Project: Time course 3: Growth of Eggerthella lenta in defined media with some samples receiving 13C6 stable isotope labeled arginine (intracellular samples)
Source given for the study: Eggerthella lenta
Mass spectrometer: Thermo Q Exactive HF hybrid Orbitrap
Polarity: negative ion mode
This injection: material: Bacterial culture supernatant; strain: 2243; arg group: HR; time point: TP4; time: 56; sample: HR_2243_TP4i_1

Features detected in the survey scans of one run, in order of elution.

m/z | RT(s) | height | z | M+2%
147.0301 | 526 | 2.3e4 | - | -
137.0964 | 527 | 2.0e5 | - | -
279.0305 | 527 | 1.9e5 | - | -
130.0510 | 527 | 1.7e5 | 1 | -
217.0303 | 527 | 1.5e5 | - | -
362.2239 | 527 | 1.0e5 | - | -
90.0558 | 527 | 7.3e4 | - | -
134.0927 | 527 | 6.9e4 | - | -
226.1142 | 527 | 6.4e4 | - | -
132.9234 | 527 | 6.3e4 | - | -
90.0575 | 527 | 6.0e4 | - | -
225.1109 | 527 | 4.3e4 | - | -
90.3082 | 527 | 4.0e4 | - | -
89.8050 | 527 | 3.6e4 | - | -
99.0089 | 527 | 3.5e4 | - | -
89.8065 | 527 | 3.4e4 | - | -
90.3067 | 527 | 3.4e4 | - | -
241.0978 | 527 | 2.8e4 | - | -
212.0192 | 527 | 2.3e4 | - | -
101.9415 | 527 | 1.9e4 | - | -
116.0718 | 527 | 1.4e5 | - | -
235.0407 | 527 | 6.9e4 | - | -
234.0374 | 527 | 6.0e4 | - | -
119.0728 | 527 | 5.2e4 | - | -
145.0506 | 527 | 2.2e4 | - | -
377.1865 | 528 | 5.3e4 | - | -
129.9364 | 529 | 1.8e5 | - | -
231.9942 | 529 | 5.3e4 | - | -
93.0080 | 529 | 5.2e4 | - | -
136.1306 | 529 | 4.7e4 | - | -
141.0306 | 529 | 3.5e4 | - | -
378.1902 | 529 | 3.1e4 | - | -
238.0877 | 529 | 2.7e4 | - | -
184.8897 | 529 | 2.3e4 | - | -
165.0192 | 529 | 2.0e4 | - | -
361.0223 | 529 | 1.8e4 | - | -
367.0421 | 529 | 1.8e5 | 1 | -
366.0389 | 529 | 1.7e5 | - | -
277.0823 | 529 | 1.4e5 | - | -
278.0856 | 529 | 1.4e5 | - | -
135.0299 | 529 | 1.0e5 | - | -
216.0853 | 529 | 8.3e4 | - | -
215.0820 | 529 | 7.7e4 | - | -
595.2564 | 529 | 6.4e4 | 1 | -
594.2534 | 529 | 6.4e4 | - | -
299.0641 | 529 | 5.3e4 | - | -
237.0841 | 529 | 4.1e4 | - | -
584.2984 | 529 | 3.8e4 | - | -
376.1832 | 529 | 3.3e4 | - | -
585.3014 | 529 | 3.2e4 | - | -
218.0824 | 529 | 2.8e4 | - | -
212.1306 | 529 | 1.7e4 | - | -
398.1774 | 529 | 1.3e4 | - | -
174.9263 | 530 | 7.4e4 | - | -
231.9183 | 530 | 3.4e4 | - | -
217.0789 | 530 | 2.8e4 | - | -
348.1406 | 530 | 2.2e4 | - | -
85.0044 | 530 | 1.5e4 | - | -
202.9291 | 530 | 5.0e4 | - | -
349.1441 | 530 | 3.1e4 | - | -
480.1807 | 530 | 1.5e4 | - | -
451.1945 | 530 | 1.4e4 | - | -
264.0830 | 531 | 7.1e4 | - | -
265.0864 | 531 | 7.1e4 | - | -
300.0676 | 531 | 4.4e4 | - | -
460.1465 | 531 | 4.1e4 | - | -
231.9454 | 531 | 2.4e4 | - | -
461.1496 | 531 | 2.2e4 | - | -
147.9270 | 531 | 2.2e4 | - | -
450.1176 | 531 | 2.1e4 | - | -
319.0233 | 531 | 2.0e4 | - | -
237.0639 | 531 | 2.0e4 | - | -
248.0961 | 532 | 1.6e5 | - | -
247.0928 | 532 | 1.4e5 | - | -
262.0280 | 532 | 2.5e4 | - | -
165.0406 | 532 | 2.4e4 | - | -
320.0265 | 532 | 2.2e4 | - | -
459.1425 | 532 | 2.1e4 | - | -
231.0237 | 532 | 1.5e4 | - | -
315.0804 | 533 | 3.6e4 | - | -
450.1913 | 533 | 2.3e4 | - | -
238.0674 | 533 | 1.9e4 | - | -
394.0266 | 534 | 2.0e4 | - | -
163.8975 | 534 | 6.8e4 | - | -
171.9470 | 534 | 2.7e4 | - | -
100.9261 | 534 | 2.3e4 | - | -
119.9076 | 534 | 2.1e4 | - | -
214.0334 | 534 | 1.4e4 | - | -
104.0354 | 535 | 7.4e4 | - | -
160.9356 | 535 | 5.7e4 | - | -
404.1050 | 535 | 4.7e4 | - | -
118.9242 | 535 | 4.4e4 | - | -
387.1149 | 535 | 4.1e4 | 1 | -
316.0838 | 535 | 3.9e4 | - | -
299.9193 | 535 | 3.5e4 | - | -
115.8977 | 535 | 3.1e4 | - | -
165.8945 | 535 | 2.7e4 | - | -
209.1628 | 535 | 2.4e4 | - | -
192.9002 | 535 | 2.3e4 | - | -
245.9711 | 535 | 1.5e4 | - | -
